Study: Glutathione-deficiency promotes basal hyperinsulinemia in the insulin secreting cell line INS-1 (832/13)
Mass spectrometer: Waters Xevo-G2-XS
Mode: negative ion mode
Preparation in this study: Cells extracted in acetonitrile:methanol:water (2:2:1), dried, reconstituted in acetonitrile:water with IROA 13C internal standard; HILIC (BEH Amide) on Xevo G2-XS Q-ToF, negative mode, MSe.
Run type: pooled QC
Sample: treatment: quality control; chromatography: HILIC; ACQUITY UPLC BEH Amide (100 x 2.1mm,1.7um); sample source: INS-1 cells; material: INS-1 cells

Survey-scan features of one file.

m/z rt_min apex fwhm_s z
551.204 2.66 1.0e4 3 -
409.306 2.66 9.5e3 2 -
550.202 2.66 8.9e3 4 -
505.303 2.66 8.4e3 8 -
555.272 2.66 7.1e4 2 -
509.342 2.66 1.3e4 3 -
415.072 2.66 8.4e3 4 -
414.068 2.66 7.8e3 4 -
540.176 2.66 7.6e3 17 -
406.039 2.67 1.9e4 4 1
416.070 2.67 1.0e4 4 -
531.272 2.68 2.5e4 2 -
415.067 2.68 7.5e3 3 -
955.610 2.68 7.0e3 13 1
926.576 2.68 7.9e4 12 1
498.288 2.68 4.8e4 3 1
377.258 2.68 4.3e4 2 1
641.313 2.68 1.5e4 8 -
928.594 2.69 6.8e4 12 1
924.560 2.69 6.1e4 11 1
507.325 2.69 1.9e4 4 -
533.288 2.69 1.3e4 3 -
450.297 2.69 1.3e4 10 1
922.548 2.69 1.2e4 12 1
242.959 2.69 7.6e3 9 -
252.940 2.69 9.4e3 31 1
900.561 2.72 3.7e4 10 1
630.332 2.72 1.0e4 6 1
383.291 2.72 9.7e3 2 1
632.343 2.72 8.0e3 6 1
522.270 2.72 6.8e3 10 1
92.926 2.72 9.9e3 27 -
94.924 2.72 8.4e3 27 -
311.222 2.72 7.3e3 3 -
608.339 2.73 8.5e3 7 1
235.074 2.73 6.1e3 14 -
248.973 2.73 1.6e4 3 -
507.270 2.74 4.2e4 2 -
685.341 2.74 2.5e4 9 1
898.547 2.74 1.5e4 8 -
555.309 2.74 9.3e3 3 -
584.345 2.75 2.5e4 5 -
606.327 2.75 2.3e4 6 1
586.353 2.75 1.2e4 6 -
902.572 2.75 1.1e4 13 1
806.534 2.75 6.3e3 11 -
462.297 2.76 9.5e4 5 1
552.309 2.76 7.2e4 5 1
602.301 2.76 6.6e4 4 1
483.271 2.76 6.2e4 2 1
534.355 2.76 2.3e4 7 1
658.420 2.76 1.4e4 2 -
431.148 2.76 7.4e3 56 1
604.309 2.76 4.9e4 5 1
248.970 2.76 1.4e4 3 -
585.349 2.76 8.5e3 4 -
713.559 2.77 1.7e4 3 1
763.551 2.77 1.2e4 3 -
764.529 2.77 8.6e3 7 -
904.592 2.77 8.3e3 11 -
765.540 2.77 8.2e3 5 -
481.255 2.77 3.8e4 2 1
200.128 2.77 6.6e3 2 -
729.366 2.78 3.2e4 10 1
773.394 2.78 3.2e4 11 1
398.103 2.78 2.7e4 58 1
332.058 2.78 1.6e4 23 -
311.167 2.78 1.4e4 19 -
307.112 2.78 1.2e4 3 1
663.567 2.78 8.8e3 7 1
342.077 2.78 7.2e3 56 -
528.539 2.78 6.2e3 3 -
582.319 2.78 2.4e4 5 1
876.560 2.78 1.1e4 11 -
508.569 2.79 1.5e4 3 -
251.078 2.79 1.2e4 6 1
303.231 2.79 8.1e3 5 -
687.543 2.79 3.2e4 2 1
558.568 2.79 2.8e4 3 -
283.263 2.79 1.8e4 4 -
749.515 2.79 7.4e3 3 -
893.555 2.80 4.9e4 6 1
685.530 2.80 4.6e4 3 1
737.531 2.80 3.4e4 2 1
735.522 2.80 3.4e4 3 1
817.421 2.80 2.6e4 11 -
285.127 2.80 2.0e4 7 1
898.559 2.80 1.4e4 7 1
921.589 2.80 6.6e3 5 -
261.134 2.80 1.1e4 9 -
213.016 2.80 9.1e3 2 -
616.281 2.80 7.0e3 6 -
556.556 2.81 3.4e4 3 -
506.553 2.81 2.7e4 3 -
614.273 2.81 6.3e3 6 -
506.734 2.81 6.3e3 3 -
376.078 2.82 1.7e4 7 1
896.568 2.82 1.6e4 8 -
276.934 2.82 1.2e4 2 -
473.145 2.82 9.6e3 7 1
818.424 2.82 9.5e3 11 -
723.506 2.82 8.6e3 6 1
576.284 2.82 7.6e3 5 1
895.568 2.82 3.6e4 8 1
544.316 2.82 2.9e4 5 1
935.569 2.82 1.7e4 8 1
380.905 2.82 1.2e4 13 -
819.420 2.82 1.0e4 12 -
242.962 2.82 7.7e3 4 -
495.327 2.82 6.8e3 6 -
709.508 2.83 7.5e3 2 1
494.324 2.83 2.5e4 4 1
897.570 2.84 2.0e4 4 -
937.585 2.84 1.3e4 10 1
867.541 2.84 6.4e4 7 1
748.505 2.84 9.2e3 13 -
542.300 2.85 1.3e4 5 1
878.564 2.85 9.3e3 4 -
861.448 2.85 1.8e4 4 -
834.822 2.85 6.3e3 8 -
874.549 2.85 6.0e3 15 -
832.512 2.86 3.4e4 20 -
806.498 2.86 1.8e4 20 -
530.721 2.86 8.7e3 3 -
588.260 2.86 8.1e3 6 1
530.532 2.86 4.4e4 3 -
480.530 2.86 4.3e4 6 1
255.232 2.86 2.3e4 3 1
119.035 2.87 7.8e4 8 -
162.271 2.87 2.0e4 4 -
841.525 2.87 7.9e3 8 1
843.537 2.87 3.3e4 8 1
886.098 2.87 2.6e4 6 1
884.217 2.87 2.0e4 4 1
285.123 2.87 1.5e4 7 -
782.498 2.87 1.5e4 11 1
809.517 2.87 1.4e4 14 -
480.708 2.87 9.3e3 6 -
884.081 2.88 4.3e4 6 1
329.189 2.88 2.4e4 3 1
747.498 2.88 1.8e4 13 -
503.294 2.88 1.2e4 6 -
871.546 2.88 5.6e4 9 1
749.511 2.88 9.7e3 12 -
157.035 2.88 7.3e3 4 -
582.235 2.89 1.2e4 4 1
879.506 2.89 1.1e4 7 1
584.242 2.89 7.1e3 4 1
881.818 2.89 7.4e3 4 -
500.503 2.90 1.3e4 3 -
516.287 2.90 1.5e4 4 1
560.235 2.90 1.1e4 3 -
659.464 2.90 7.6e3 20 -
466.294 2.91 1.5e4 6 1
905.478 2.91 1.1e4 9 -
857.815 2.91 7.4e4 6 1
858.054 2.91 1.9e4 4 1
237.090 2.91 7.6e3 27 -
234.929 2.91 6.4e3 30 -
855.504 2.92 8.7e4 7 1
538.264 2.92 2.7e4 4 -
845.543 2.92 9.1e3 7 1
540.264 2.92 8.1e3 3 -
266.996 2.93 6.3e3 26 -
232.925 2.93 1.1e4 8 -
498.261 2.93 9.4e3 4 1
332.915 2.93 6.6e3 37 -
464.312 2.94 2.9e4 2 1
302.928 2.94 2.7e4 10 -
536.250 2.94 1.5e4 4 1
699.496 2.94 9.0e3 19 -
478.515 2.94 8.9e3 3 -
949.501 2.94 7.1e3 10 -
860.538 2.94 8.9e4 8 1
502.274 2.94 6.0e4 3 1
602.301 2.94 1.7e4 2 1
199.953 2.94 1.4e4 42 -
200.951 2.94 9.3e3 43 -
197.956 2.95 2.9e4 42 -
604.309 2.95 1.2e4 2 1
242.959 2.95 1.0e4 8 -
845.527 2.95 8.2e3 4 1
462.297 2.95 2.3e4 2 1
829.489 2.95 1.4e4 6 1
298.069 2.95 8.7e3 7 1
528.304 2.96 8.6e4 2 1
578.301 2.96 8.3e4 2 1
330.917 2.96 1.6e4 37 -
581.304 2.96 9.2e3 3 1
278.975 2.96 6.9e3 26 -
476.277 2.96 4.9e4 3 1
307.109 2.96 1.5e4 3 1
847.534 2.96 6.2e3 9 -
831.505 2.97 3.7e4 8 -
934.582 2.97 1.2e4 3 -
936.593 2.97 1.1e4 3 1
277.155 2.97 1.0e4 6 -
261.134 2.98 9.9e3 3 -
398.265 2.98 1.1e4 6 1
436.282 2.99 3.3e4 2 1
510.234 2.99 8.3e3 4 1
346.069 2.99 1.9e4 33 -
306.098 3.00 1.1e4 10 -
310.095 3.00 8.1e3 5 -
544.314 3.00 7.7e3 3 1
494.325 3.00 7.4e3 2 1
406.901 3.00 6.9e3 36 -
952.591 3.00 2.8e4 3 1
950.577 3.00 2.2e4 2 1
348.066 3.00 6.8e3 15 -
554.302 3.01 5.9e4 2 1
504.308 3.01 5.4e4 2 1
450.261 3.01 2.5e4 5 1
928.591 3.02 4.6e4 3 1
926.576 3.02 4.1e4 2 1
264.090 3.02 9.5e3 3 -
248.973 3.02 9.1e3 7 -
255.232 3.02 8.2e3 3 -
480.531 3.02 7.1e3 2 -
805.489 3.02 1.7e4 9 -
924.560 3.03 2.8e4 3 1
265.046 3.03 8.5e3 20 -
292.206 3.03 6.7e3 4 -
528.288 3.04 5.5e4 3 1
925.560 3.04 1.3e4 4 -
310.092 3.04 8.7e3 14 -
807.502 3.04 3.2e4 10 -
900.560 3.04 1.9e4 2 1
249.125 3.04 9.9e3 3 -
524.277 3.06 3.5e4 2 1
242.962 3.06 8.9e3 6 -
257.924 3.06 3.1e4 31 -
526.291 3.06 1.2e4 3 1
864.569 3.06 7.8e3 26 -
500.278 3.07 7.5e4 3 1
259.921 3.07 2.1e4 31 -
748.502 3.07 7.7e3 6 -
275.933 3.07 6.2e3 16 -
272.113 3.07 9.2e3 4 -
140.984 3.08 8.0e4 7 -
140.256 3.08 4.8e4 6 -
95.933 3.08 3.8e4 7 -
379.908 3.08 1.1e4 31 -
140.767 3.08 1.0e4 4 -
834.822 3.08 7.3e3 4 -
381.905 3.08 6.1e3 31 -
480.308 3.08 9.3e4 2 -
810.527 3.08 7.6e4 6 1
808.513 3.08 3.5e4 21 -
296.100 3.08 1.2e4 6 -
344.973 3.08 6.6e3 34 -
313.907 3.09 6.2e3 37 -
478.292 3.09 5.2e4 2 1
893.556 3.10 2.1e4 3 1
224.067 3.10 2.1e4 3 -
301.931 3.10 1.3e4 31 -
282.956 3.10 1.3e4 29 -
404.940 3.10 1.2e4 30 -
362.894 3.10 6.5e3 30 1
318.887 3.10 6.1e3 29 -
258.056 3.10 2.5e4 3 1
380.905 3.10 2.4e4 30 -
782.497 3.10 1.3e4 6 -
895.568 3.11 2.3e4 3 1
812.541 3.11 2.1e4 6 1
935.565 3.11 1.1e4 2 1
869.553 3.11 6.2e4 3 1
937.583 3.11 1.1e4 3 1
784.512 3.11 1.0e4 5 1
779.468 3.11 6.3e3 6 1
907.535 3.12 6.9e4 2 1
867.540 3.12 4.2e4 2 1
476.276 3.12 1.5e4 2 1
285.127 3.13 4.5e4 3 1
884.216 3.13 1.4e4 2 -
987.510 3.13 8.0e3 3 1
235.074 3.13 7.7e3 5 -
911.567 3.13 1.0e5 2 1
886.099 3.13 4.0e4 2 1
884.081 3.13 3.3e4 2 1
843.538 3.13 3.1e4 2 1
886.236 3.13 2.0e4 1 1
943.502 3.13 1.6e4 3 1
786.527 3.13 1.6e4 6 1
989.525 3.13 1.1e4 3 1
941.489 3.13 9.8e3 3 1
453.277 3.13 8.4e3 3 -
979.467 3.13 7.1e3 3 1
871.541 3.14 5.0e4 2 1
452.276 3.14 4.3e4 2 1
758.498 3.14 1.1e4 5 1
235.077 3.15 8.2e3 4 -
189.033 3.15 8.2e3 3 -
857.815 3.15 6.8e4 2 1
855.503 3.15 5.9e4 2 1
858.056 3.15 1.8e4 2 -
760.512 3.15 1.2e4 6 -
450.259 3.15 1.1e4 3 1
961.494 3.15 6.3e3 3 1
262.088 3.16 1.0e4 4 -
915.480 3.16 7.3e3 2 1
860.537 3.17 7.4e4 3 -
302.928 3.17 2.5e4 16 -
861.549 3.17 1.0e5 3 1
262.091 3.17 1.0e4 6 -
518.295 3.17 7.5e3 2 1
831.502 3.18 3.0e4 3 -
829.489 3.18 9.8e3 3 1
847.536 3.18 7.5e3 3 -
398.264 3.18 1.5e4 2 1
366.066 3.19 1.3e4 6 1
402.043 3.19 1.2e4 7 1
258.052 3.19 8.1e3 6 -
300.067 3.19 5.4e4 6 -
255.212 3.20 3.3e4 3 -
805.487 3.20 2.0e4 3 -
243.169 3.20 1.8e4 4 -
254.205 3.20 1.8e4 4 -
261.054 3.20 4.5e4 2 -
227.066 3.20 1.7e4 3 -
392.215 3.20 7.5e3 3 1
807.501 3.21 5.4e4 3 -
327.265 3.21 1.2e4 4 1
272.113 3.21 8.2e3 9 1
265.046 3.21 1.7e4 4 -
299.071 3.21 1.6e4 7 -
276.181 3.21 1.2e4 3 -
277.186 3.22 1.9e4 3 -
327.132 3.23 1.1e4 3 1
779.471 3.24 7.8e3 4 -
266.034 3.25 2.6e4 6 -
473.145 3.25 1.9e4 2 1
300.968 3.26 2.3e4 28 -
271.165 3.27 6.9e3 3 -
156.041 3.27 7.9e3 5 -
175.017 3.28 6.2e3 3 -
387.165 3.28 2.1e4 2 -
576.337 3.28 2.0e4 3 1
668.432 3.28 7.1e3 3 1
308.140 3.29 3.0e4 3 1
188.082 3.29 1.6e4 3 -
224.104 3.29 6.8e3 2 -
388.107 3.29 1.1e4 3 -
272.113 3.30 6.8e3 5 1
227.066 3.30 6.3e3 4 -
336.897 3.31 1.2e4 30 1
360.934 3.31 8.4e3 28 -
674.388 3.32 2.0e4 2 1
237.090 3.32 1.5e4 8 -
549.101 3.32 7.6e3 2 1
514.284 3.33 7.0e4 2 1
485.089 3.33 1.3e4 2 1
349.149 3.34 8.6e3 2 -
128.890 3.34 4.2e4 14 -
277.104 3.34 1.4e4 5 -
180.052 3.34 7.8e3 6 -
303.051 3.34 6.7e3 5 -
393.193 3.35 8.3e3 3 -
261.054 3.35 1.4e4 14 -
314.101 3.35 8.3e3 8 -
135.029 3.35 7.7e3 5 -
448.520 3.36 3.5e4 2 1
448.693 3.36 7.7e3 1 1
553.121 3.36 6.7e3 3 1
229.156 3.36 1.7e4 4 1
239.188 3.37 7.4e4 2 -
238.186 3.37 1.5e4 3 -
130.888 3.37 5.0e4 18 -
293.150 3.37 2.5e4 2 1
132.884 3.37 1.8e4 18 -
274.879 3.37 9.7e3 5 -
337.131 3.37 6.7e3 2 -
307.195 3.38 1.9e4 3 -
258.099 3.38 1.4e4 2 -
292.891 3.38 6.5e3 9 -
365.163 3.38 3.9e4 2 1
308.201 3.38 2.6e4 3 -
235.146 3.38 2.2e4 2 -
154.946 3.38 2.0e4 16 -
306.194 3.38 6.4e3 2 -
260.069 3.39 2.0e4 3 -
189.052 3.39 7.0e3 5 -
359.171 3.39 1.9e4 2 -
416.191 3.39 1.6e4 2 1
297.076 3.40 2.4e4 2 -
488.090 3.40 1.7e4 2 1
276.103 3.40 1.4e4 7 -
286.141 3.40 1.3e4 2 -
257.145 3.40 1.3e4 2 -
178.017 3.40 7.2e3 2 -
329.257 3.40 6.8e3 2 -
176.039 3.40 6.2e3 3 -
313.115 3.40 6.2e3 3 -
201.070 3.40 9.8e4 1 1
287.143 3.40 6.7e4 2 -
309.100 3.40 6.1e4 2 1
124.991 3.40 5.3e4 2 -
224.064 3.40 3.5e4 2 -
284.046 3.40 2.5e4 2 -
300.039 3.40 2.3e4 1 -
